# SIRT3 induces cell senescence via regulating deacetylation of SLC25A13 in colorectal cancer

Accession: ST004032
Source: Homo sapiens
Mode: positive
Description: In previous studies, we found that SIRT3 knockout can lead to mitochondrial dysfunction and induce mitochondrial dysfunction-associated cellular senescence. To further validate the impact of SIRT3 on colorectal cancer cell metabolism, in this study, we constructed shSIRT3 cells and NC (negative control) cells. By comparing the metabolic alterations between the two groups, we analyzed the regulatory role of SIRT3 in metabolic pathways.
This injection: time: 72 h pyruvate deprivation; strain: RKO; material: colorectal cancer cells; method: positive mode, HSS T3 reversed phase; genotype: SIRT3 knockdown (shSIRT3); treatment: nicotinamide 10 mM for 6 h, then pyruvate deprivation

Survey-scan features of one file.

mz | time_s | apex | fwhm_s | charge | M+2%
207.0165 | 733 | 1.4e6 | 12 | - | -
766.5690 | 733 | 1.4e6 | 31 | 1 | -
181.0135 | 733 | 1.3e6 | 12 | - | -
690.5383 | 733 | 1.2e6 | 35 | 1 | -
87.5105 | 733 | 1.2e6 | 28 | - | -
81.3939 | 733 | 1.2e6 | 29 | - | -
820.6155 | 733 | 1.1e6 | 16 | 1 | -
838.5451 | 733 | 1.1e6 | 13 | - | -
708.5411 | 733 | 1.0e6 | 21 | - | -
778.5704 | 733 | 9.1e5 | 15 | - | -
730.5898 | 733 | 8.6e5 | 16 | - | -
224.1269 | 733 | 8.6e5 | 32 | - | -
796.6104 | 733 | 8.4e5 | 17 | - | -
835.5989 | 733 | 8.4e5 | 13 | - | -
87.5089 | 733 | 7.7e5 | 29 | - | -
677.4910 | 733 | 7.4e5 | 36 | - | -
775.5397 | 733 | 6.8e5 | 9 | - | -
356.7933 | 733 | 6.8e5 | 13 | - | -
765.5206 | 733 | 6.3e5 | 18 | - | -
714.5381 | 733 | 5.8e5 | 16 | - | -
81.6164 | 733 | 5.6e5 | 27 | - | -
82.7272 | 733 | 5.4e5 | 15 | - | -
344.2598 | 733 | 5.3e5 | 17 | - | -
757.6172 | 733 | 5.3e5 | 16 | - | -
330.2715 | 733 | 5.2e5 | 13 | - | -
81.5053 | 733 | 5.2e5 | 29 | - | -
79.8366 | 733 | 4.9e5 | 15 | - | -
81.7293 | 733 | 4.9e5 | 13 | - | -
775.5972 | 733 | 4.8e5 | 14 | - | -
264.2671 | 733 | 4.6e5 | 13 | - | -
738.5377 | 733 | 4.5e5 | 9 | - | -
150.0260 | 733 | 4.0e5 | 12 | - | -
820.5788 | 733 | 3.5e5 | 13 | - | -
190.1432 | 733 | 3.3e5 | 16 | - | -
794.6003 | 734 | 4.4e6 | 36 | - | -
722.5069 | 734 | 4.1e6 | 17 | 1 | -
766.5326 | 734 | 3.7e6 | 22 | 1 | -
750.5360 | 734 | 3.6e6 | 15 | - | -
745.5888 | 734 | 3.2e6 | 30 | - | -
716.5181 | 734 | 3.0e6 | 17 | - | -
279.2303 | 734 | 2.9e6 | 3 | - | -
242.1526 | 734 | 2.3e6 | 4 | - | -
702.5355 | 734 | 2.1e6 | 18 | - | -
717.5566 | 734 | 1.4e6 | 24 | - | -
353.2969 | 734 | 1.2e6 | 14 | 2 | -
836.6082 | 734 | 1.2e6 | 16 | - | -
742.5317 | 734 | 1.1e6 | 19 | - | -
272.2205 | 734 | 1.0e6 | 3 | - | -
512.5012 | 734 | 9.7e5 | 4 | - | -
798.5948 | 734 | 7.7e5 | 15 | - | -
830.5640 | 734 | 7.7e5 | 14 | - | -
413.2640 | 734 | 7.4e5 | 10 | - | -
700.4880 | 734 | 6.3e5 | 20 | 1 | -
733.6099 | 734 | 5.9e5 | 10 | - | -
783.6321 | 734 | 5.4e5 | 7 | - | -
140.0270 | 734 | 4.7e5 | 8 | - | -
813.5426 | 734 | 4.7e5 | 17 | - | -
228.1947 | 734 | 4.0e5 | 28 | - | -
688.5229 | 734 | 3.9e5 | 15 | - | -
480.3425 | 734 | 3.9e5 | 7 | - | -
838.6197 | 734 | 3.4e5 | 5 | - | -
174.1269 | 735 | 2.7e6 | 4 | - | -
725.5263 | 735 | 2.1e6 | 17 | - | -
690.5026 | 735 | 2.1e6 | 18 | 1 | -
760.6379 | 735 | 1.1e6 | 8 | 1 | -
357.8011 | 735 | 9.6e5 | 11 | - | -
338.7754 | 735 | 9.2e5 | 10 | - | -
365.2969 | 735 | 9.1e5 | 15 | 2 | -
777.5802 | 735 | 7.9e5 | 44 | - | -
462.2952 | 735 | 6.3e5 | 4 | - | -
772.0724 | 735 | 5.5e5 | 18 | - | -
114.0911 | 735 | 5.2e5 | 15 | - | -
280.7709 | 735 | 4.5e5 | 4 | - | -
674.4717 | 735 | 3.5e5 | 5 | - | -
124.0910 | 735 | 3.4e5 | 6 | - | -
746.5998 | 736 | 2.8e6 | 39 | - | -
773.5834 | 736 | 2.1e6 | 32 | - | -
570.3524 | 736 | 2.0e6 | 8 | 1 | -
240.1946 | 736 | 1.4e6 | 3 | - | -
728.5533 | 736 | 1.2e6 | 16 | - | -
303.2302 | 736 | 1.1e6 | 3 | - | -
793.5880 | 736 | 1.1e6 | 22 | - | -
818.6001 | 736 | 9.4e5 | 16 | - | -
743.5727 | 736 | 7.4e5 | 11 | - | -
538.5168 | 736 | 6.9e5 | 3 | - | -
190.0490 | 736 | 5.4e5 | 12 | - | -
779.5731 | 736 | 4.9e5 | 12 | - | -
795.6039 | 736 | 2.4e6 | 21 | - | -
341.2416 | 736 | 2.0e6 | 3 | - | -
753.5571 | 736 | 1.2e6 | 17 | - | -
642.3578 | 736 | 1.1e6 | 4 | - | -
352.3187 | 736 | 9.3e5 | 10 | - | -
776.5497 | 736 | 8.3e5 | 19 | - | -
765.5573 | 736 | 5.8e5 | 18 | - | -
831.5666 | 736 | 3.7e5 | 13 | - | -
854.5639 | 736 | 3.2e5 | 13 | - | -
244.2258 | 737 | 3.1e6 | 3 | - | -
136.0209 | 737 | 2.0e6 | 61 | - | -
192.0831 | 737 | 1.2e6 | 4 | - | -
271.2252 | 737 | 8.7e5 | 7 | - | -
771.5679 | 737 | 7.6e5 | 15 | - | -
345.2188 | 737 | 7.5e5 | 4 | - | -
837.6134 | 737 | 5.7e5 | 27 | - | -
693.5234 | 737 | 3.9e5 | 8 | - | -
842.6584 | 737 | 3.7e5 | 17 | - | -
161.1065 | 738 | 3.4e6 | 81 | 1 | -
385.2675 | 738 | 2.0e6 | 3 | - | -
546.3525 | 738 | 9.3e5 | 12 | 1 | -
128.1065 | 738 | 7.5e5 | 62 | - | -
79.0215 | 738 | 4.1e5 | 7 | - | -
104.0705 | 738 | 3.4e5 | 12 | - | -
88.0759 | 739 | 2.2e6 | 21 | - | -
102.1277 | 739 | 1.7e6 | 20 | - | -
296.2568 | 739 | 8.7e5 | 10 | - | -
366.3207 | 739 | 5.1e5 | 10 | - | -
255.2304 | 740 | 3.3e6 | 4 | - | -
372.3451 | 740 | 3.2e6 | 3 | - | -
235.1680 | 740 | 1.8e6 | 3 | - | -
282.2775 | 740 | 1.5e6 | 9 | 1 | -
237.2200 | 740 | 9.0e5 | 4 | - | -
96.8419 | 740 | 8.5e5 | 4 | - | -
172.1688 | 740 | 5.7e5 | 4 | - | -
198.1268 | 740 | 5.5e5 | 4 | - | -
336.3242 | 740 | 4.5e5 | 4 | - | -
281.2461 | 740 | 4.4e5 | 4 | - | -
105.0422 | 741 | 2.8e6 | 10 | - | -
612.3472 | 741 | 2.4e6 | 5 | 1 | -
302.2131 | 741 | 1.6e6 | 7 | - | -
206.1893 | 741 | 1.5e6 | 3 | - | -
124.0817 | 741 | 4.0e5 | 6 | - | -
124.0910 | 741 | 3.7e5 | 10 | - | -
123.0918 | 742 | 1.5e6 | 4 | - | -
147.0849 | 743 | 8.2e5 | 16 | - | -
279.2305 | 743 | 3.3e5 | 6 | - | -
175.1221 | 744 | 3.9e6 | 83 | - | -
338.3397 | 744 | 2.3e6 | 27 | 1 | -
384.3449 | 744 | 1.6e6 | 9 | 1 | -
133.0755 | 744 | 1.2e6 | 64 | - | -
570.3353 | 744 | 8.9e5 | 7 | - | -
476.2723 | 744 | 7.3e5 | 7 | - | -
124.0821 | 744 | 3.9e5 | 9 | - | -
368.3141 | 744 | 3.6e5 | 5 | - | -
339.2874 | 744 | 2.5e6 | 8 | 1 | -
164.1426 | 744 | 1.4e6 | 63 | - | -
530.3208 | 744 | 8.7e5 | 7 | 1 | -
125.0898 | 745 | 3.7e6 | 20 | - | -
421.2301 | 745 | 3.5e6 | 4 | - | -
258.2413 | 745 | 2.0e6 | 6 | 1 | -
502.2881 | 745 | 1.4e6 | 7 | 1 | -
352.2285 | 745 | 1.2e6 | 4 | 1 | -
298.2724 | 745 | 1.1e6 | 8 | 1 | -
444.3059 | 745 | 1.1e6 | 4 | - | -
332.2929 | 745 | 5.0e5 | 7 | - | -
450.2955 | 745 | 3.4e5 | 6 | - | -
370.3295 | 746 | 1.7e6 | 8 | 1 | -
125.0899 | 747 | 3.6e6 | 3 | - | -
383.2017 | 747 | 1.7e6 | 3 | - | -
420.3117 | 747 | 7.4e5 | 6 | 1 | -
147.0976 | 747 | 7.1e5 | 5 | - | -
484.3818 | 747 | 6.9e5 | 4 | - | -
445.3110 | 747 | 6.6e5 | 4 | - | -
124.0910 | 747 | 4.4e5 | 15 | - | -
372.3451 | 748 | 3.5e6 | 4 | 1 | -
110.5215 | 748 | 8.0e5 | 4 | - | -
354.3346 | 748 | 7.4e5 | 4 | - | -
286.2359 | 748 | 6.8e5 | 4 | - | -
176.1426 | 748 | 4.1e5 | 46 | - | -
272.2569 | 749 | 1.6e6 | 4 | - | -
313.2331 | 749 | 4.2e5 | 4 | - | -
383.3285 | 749 | 4.0e5 | 18 | 1 | -
177.1629 | 749 | 3.4e5 | 3 | - | -
392.3111 | 749 | 3.4e5 | 5 | - | -
121.0281 | 750 | 1.7e6 | 3 | - | -
308.2928 | 750 | 9.0e5 | 8 | - | -
314.3035 | 750 | 7.0e5 | 9 | - | -
352.3188 | 750 | 5.5e5 | 8 | - | -
176.1255 | 750 | 5.5e5 | 63 | - | -
110.5215 | 751 | 5.4e5 | 4 | - | -
301.1394 | 751 | 4.7e5 | 4 | - | -
340.3555 | 752 | 2.1e6 | 9 | 1 | -
150.1270 | 753 | 5.3e6 | 31 | - | -
276.2671 | 753 | 5.2e5 | 53 | - | -
266.2465 | 753 | 3.8e5 | 5 | - | -
125.0899 | 753 | 3.7e6 | 15 | - | -
124.0819 | 753 | 4.2e5 | 21 | - | -
134.0956 | 754 | 1.1e6 | 6 | - | -
283.2616 | 755 | 1.3e6 | 4 | - | -
151.1303 | 755 | 7.1e5 | 65 | - | -
138.1020 | 755 | 7.0e5 | 55 | - | -
298.2724 | 756 | 3.9e6 | 4 | 1 | -
130.1585 | 756 | 1.4e6 | 68 | - | -
214.2154 | 756 | 1.3e6 | 4 | - | -
296.2569 | 756 | 6.8e5 | 4 | - | -
174.1270 | 757 | 1.4e6 | 5 | - | -
302.2132 | 757 | 1.3e6 | 7 | 1 | -
352.2286 | 757 | 1.1e6 | 5 | 1 | -
137.1067 | 757 | 1.1e6 | 76 | - | -
339.3350 | 758 | 8.2e5 | 7 | 1 | -
178.1582 | 758 | 5.8e5 | 53 | - | -
299.2566 | 758 | 4.7e5 | 6 | - | -
334.3086 | 759 | 2.7e6 | 6 | 1 | -
278.2464 | 760 | 1.6e6 | 12 | 1 | -
162.1269 | 760 | 9.1e5 | 65 | - | -
425.2122 | 760 | 8.6e5 | 4 | - | -
374.3001 | 760 | 4.6e5 | 6 | - | -
368.3141 | 760 | 4.5e5 | 5 | - | -
105.0423 | 761 | 4.9e6 | 7 | - | -
109.0223 | 761 | 4.4e6 | 6 | 1 | 71
130.5328 | 761 | 2.8e6 | 5 | - | -
138.9947 | 761 | 2.2e6 | 6 | - | -
169.9765 | 761 | 1.6e6 | 6 | - | -
407.7537 | 761 | 1.6e6 | 5 | - | -
113.9634 | 761 | 1.5e6 | 6 | - | -
196.0159 | 761 | 1.4e6 | 6 | - | -
130.5211 | 761 | 1.2e6 | 5 | - | -
110.5184 | 761 | 1.0e6 | 6 | - | -
152.9942 | 761 | 9.1e5 | 5 | - | -
165.9822 | 761 | 9.0e5 | 5 | - | -
195.9925 | 761 | 8.1e5 | 4 | - | -
203.0207 | 761 | 6.5e5 | 6 | - | -
180.9889 | 761 | 6.5e5 | 6 | - | -
94.0452 | 761 | 6.2e5 | 5 | - | -
147.0970 | 761 | 6.1e5 | 13 | - | -
420.7616 | 761 | 5.8e5 | 7 | 2 | -
141.9828 | 761 | 5.3e5 | 18 | - | -
88.5092 | 761 | 5.3e5 | 4 | - | -
109.5215 | 761 | 4.7e5 | 6 | - | -
348.2881 | 761 | 4.4e5 | 5 | - | -
393.7380 | 761 | 3.8e5 | 4 | - | -
723.5378 | 761 | 3.1e5 | 6 | - | -
104.1069 | 762 | 4.4e6 | 6 | 1 | -
144.9815 | 762 | 3.3e6 | 65 | - | -
223.9872 | 762 | 2.7e6 | 7 | - | -
163.9898 | 762 | 1.4e6 | 6 | - | -
224.0105 | 762 | 1.1e6 | 6 | - | -
90.9768 | 762 | 1.0e6 | 6 | - | -
110.5201 | 762 | 8.8e5 | 6 | - | -
141.9579 | 762 | 7.6e5 | 7 | - | -
824.5519 | 762 | 7.3e5 | 6 | 1 | -
178.9898 | 762 | 6.2e5 | 6 | - | -
221.0109 | 762 | 5.3e5 | 4 | - | -
137.0704 | 762 | 5.0e5 | 7 | - | -
796.0724 | 762 | 4.7e5 | 5 | 2 | -
783.0640 | 762 | 4.6e5 | 6 | - | -
828.5463 | 762 | 4.6e5 | 8 | 1 | -
772.5197 | 762 | 4.2e5 | 6 | 1 | -
180.0209 | 762 | 4.1e5 | 5 | - | -
109.5239 | 762 | 3.7e5 | 5 | - | -
802.5298 | 762 | 3.7e5 | 6 | - | -
776.5160 | 762 | 3.1e5 | 7 | - | -
170.9844 | 762 | 3.1e5 | 4 | - | -
809.5818 | 763 | 2.8e6 | 8 | - | -
88.0759 | 763 | 2.2e6 | 20 | - | -
798.5350 | 763 | 1.5e6 | 6 | 1 | -
518.3193 | 763 | 9.8e5 | 7 | 1 | -
740.5520 | 763 | 8.1e5 | 7 | 1 | -
132.0763 | 763 | 6.9e5 | 6 | - | -
771.5696 | 763 | 6.4e5 | 10 | - | -
551.3527 | 763 | 5.5e5 | 4 | - | -
770.5049 | 763 | 5.1e5 | 6 | 1 | -
725.5541 | 763 | 4.7e5 | 6 | - | -
595.3782 | 763 | 4.7e5 | 5 | - | -
785.0811 | 763 | 4.6e5 | 6 | - | -
421.1080 | 763 | 4.3e5 | 7 | - | -
77.9990 | 763 | 4.2e5 | 4 | - | -
110.0159 | 763 | 3.8e5 | 4 | - | -
850.5486 | 763 | 3.6e5 | 4 | - | -
75.1001 | 763 | 3.6e5 | 10 | - | -
86.9509 | 763 | 3.5e5 | 8 | - | -
750.4997 | 763 | 3.3e5 | 11 | - | -
463.3006 | 764 | 8.4e5 | 4 | - | -
419.2745 | 764 | 6.4e5 | 4 | - | -
507.3274 | 764 | 6.1e5 | 6 | - | -
546.3971 | 764 | 4.1e5 | 5 | - | -
458.3453 | 764 | 3.5e5 | 4 | - | -
214.1580 | 765 | 6.0e5 | 4 | - | -
502.3713 | 765 | 3.8e5 | 4 | - | -
324.2879 | 765 | 1.4e6 | 6 | 1 | -
403.2823 | 766 | 8.4e5 | 6 | - | -
96.8409 | 766 | 5.9e5 | 15 | - | -
240.1734 | 766 | 4.0e5 | 4 | - | -
329.2673 | 767 | 1.2e6 | 4 | - | -
473.3158 | 767 | 5.0e5 | 7 | 1 | -
232.1684 | 767 | 5.0e5 | 3 | - | -
298.2150 | 767 | 4.5e5 | 5 | - | -
350.3033 | 767 | 4.1e5 | 6 | - | -
354.3712 | 767 | 3.3e5 | 9 | - | -
303.2302 | 768 | 3.7e6 | 5 | 1 | -
228.2311 | 768 | 1.1e6 | 5 | - | -
147.0970 | 768 | 5.6e5 | 11 | - | -
124.0817 | 768 | 5.0e5 | 16 | - | -
373.2500 | 768 | 3.7e5 | 6 | - | -
200.1999 | 769 | 6.9e5 | 8 | - | -
109.0840 | 770 | 8.7e5 | 68 | - | -
317.2322 | 771 | 8.6e5 | 11 | - | -
401.3392 | 772 | 2.3e6 | 9 | 1 | -
700.5680 | 772 | 4.9e5 | 15 | - | -
352.3554 | 772 | 4.9e5 | 11 | - | -
326.3036 | 772 | 4.5e5 | 9 | - | -
82.0528 | 772 | 3.3e5 | 36 | - | -
312.3243 | 773 | 3.0e6 | 13 | 1 | -
294.0965 | 773 | 9.7e5 | 4 | - | -
228.1947 | 774 | 4.0e5 | 8 | - | -
199.1683 | 775 | 1.4e6 | 4 | - | -
101.0345 | 775 | 1.4e6 | 11 | - | -
379.2822 | 775 | 1.4e6 | 4 | 1 | -
354.3346 | 775 | 8.8e5 | 5 | 1 | -
101.0709 | 775 | 7.6e5 | 9 | - | -
115.0499 | 775 | 7.4e5 | 8 | - | -
81.0450 | 775 | 7.1e5 | 8 | - | -
76.0396 | 775 | 6.2e5 | 6 | - | -
111.1166 | 775 | 5.9e5 | 5 | - | -
99.0553 | 775 | 5.2e5 | 5 | - | -
113.0707 | 775 | 3.8e5 | 7 | - | -
487.8313 | 775 | 3.5e5 | 4 | - | -
312.2882 | 775 | 3.5e5 | 4 | - | -
439.3007 | 776 | 2.0e6 | 4 | - | -
482.3121 | 776 | 3.4e5 | 17 | - | -
263.2355 | 777 | 7.9e5 | 5 | - | -
465.8180 | 777 | 6.2e5 | 4 | - | -
357.2984 | 777 | 4.6e5 | 4 | - | -
463.3401 | 777 | 3.7e5 | 4 | - | -
279.2303 | 778 | 1.8e6 | 6 | 1 | -
125.0836 | 778 | 1.2e6 | 24 | - | -
91.0543 | 778 | 7.7e5 | 6 | - | -
147.0861 | 778 | 7.7e5 | 30 | - | -
443.8048 | 778 | 7.1e5 | 4 | - | -
538.5166 | 778 | 6.2e5 | 15 | 1 | -
112.0503 | 778 | 4.3e5 | 20 | - | -
319.2977 | 779 | 2.0e6 | 5 | 1 | -
501.3371 | 779 | 9.8e5 | 4 | - | -
399.3922 | 779 | 9.3e5 | 5 | 1 | -
147.0973 | 779 | 5.9e5 | 10 | - | -
825.5510 | 779 | 4.8e5 | 4 | - | -
776.5716 | 780 | 8.8e5 | 6 | 1 | -
106.0776 | 780 | 6.2e5 | 8 | - | -
781.5202 | 780 | 5.0e5 | 4 | - | -
496.3810 | 780 | 4.4e5 | 4 | - | -
392.2900 | 780 | 4.2e5 | 4 | - | -
150.1270 | 781 | 5.2e6 | 22 | - | -
737.4982 | 781 | 9.4e5 | 5 | 1 | 19
285.2965 | 781 | 8.7e5 | 25 | - | -
242.2465 | 781 | 6.5e5 | 4 | - | -
386.2666 | 781 | 5.9e5 | 4 | - | -
688.5160 | 782 | 2.1e6 | 5 | 1 | -
693.4720 | 782 | 1.5e6 | 5 | 1 | -
84.5841 | 782 | 1.0e6 | 4 | - | -
338.5459 | 782 | 8.3e5 | 12 | 1 | -
338.3004 | 782 | 7.7e5 | 10 | - | -
644.4908 | 783 | 2.6e6 | 5 | 1 | -
649.4456 | 783 | 1.7e6 | 5 | 1 | -
665.4190 | 783 | 6.2e5 | 4 | - | -
184.1688 | 783 | 3.8e5 | 10 | - | -
328.3017 | 783 | 3.4e5 | 18 | - | -
118.0648 | 783 | 3.4e5 | 12 | - | -
600.4645 | 784 | 2.8e6 | 5 | 1 | -
605.4196 | 784 | 2.5e6 | 5 | 1 | -
96.8410 | 784 | 1.3e6 | 4 | - | -
338.3065 | 784 | 1.2e6 | 10 | - | -
621.3940 | 784 | 9.6e5 | 5 | - | -
282.2773 | 784 | 9.2e5 | 10 | - | -
148.1113 | 784 | 8.1e5 | 71 | - | -
254.2464 | 784 | 7.6e5 | 12 | - | -
338.1445 | 784 | 5.0e5 | 9 | - | -
198.1843 | 784 | 4.7e5 | 9 | - | -
212.1998 | 784 | 4.1e5 | 10 | - | -
675.6723 | 784 | 4.6e6 | 7 | 1 | 11
84.5841 | 784 | 1.3e6 | 4 | - | -
338.1338 | 784 | 9.5e5 | 7 | - | -
577.3678 | 784 | 9.3e5 | 5 | - | -
240.2308 | 784 | 6.2e5 | 11 | - | -
584.4702 | 784 | 3.6e5 | 6 | - | -
556.4389 | 785 | 4.8e6 | 5 | 1 | -
561.3939 | 785 | 4.1e6 | 5 | 1 | -
533.3428 | 785 | 1.3e6 | 5 | - | -
338.5412 | 785 | 1.3e6 | 9 | 1 | -
540.4444 | 785 | 7.0e5 | 6 | - | -
88.1122 | 785 | 6.4e5 | 61 | - | -
226.2154 | 785 | 5.5e5 | 9 | - | -
385.2902 | 786 | 5.3e6 | 5 | 1 | -
284.2932 | 786 | 4.5e6 | 25 | - | -
468.3870 | 786 | 4.3e6 | 5 | 1 | -
424.3607 | 786 | 2.9e6 | 5 | 1 | -
374.3007 | 786 | 2.3e6 | 6 | 1 | -
352.3185 | 786 | 1.9e6 | 7 | 1 | -
380.3348 | 786 | 1.8e6 | 5 | 1 | -
341.2638 | 786 | 1.8e6 | 5 | - | -
303.3029 | 786 | 1.3e6 | 10 | 1 | -
363.3079 | 786 | 1.2e6 | 6 | - | -
489.3162 | 786 | 1.2e6 | 4 | - | -
407.3344 | 786 | 9.5e5 | 4 | - | -
445.2899 | 786 | 8.1e5 | 4 | - | -
379.3660 | 786 | 7.9e5 | 10 | - | -
408.3658 | 786 | 6.5e5 | 5 | - | -
268.2619 | 786 | 6.2e5 | 10 | - | -
496.4185 | 786 | 5.9e5 | 6 | - | -
452.3916 | 786 | 5.8e5 | 7 | - | -
296.2934 | 786 | 5.0e5 | 10 | - | -
83.0857 | 786 | 4.3e5 | 11 | - | -
391.2817 | 786 | 4.1e5 | 9 | - | -
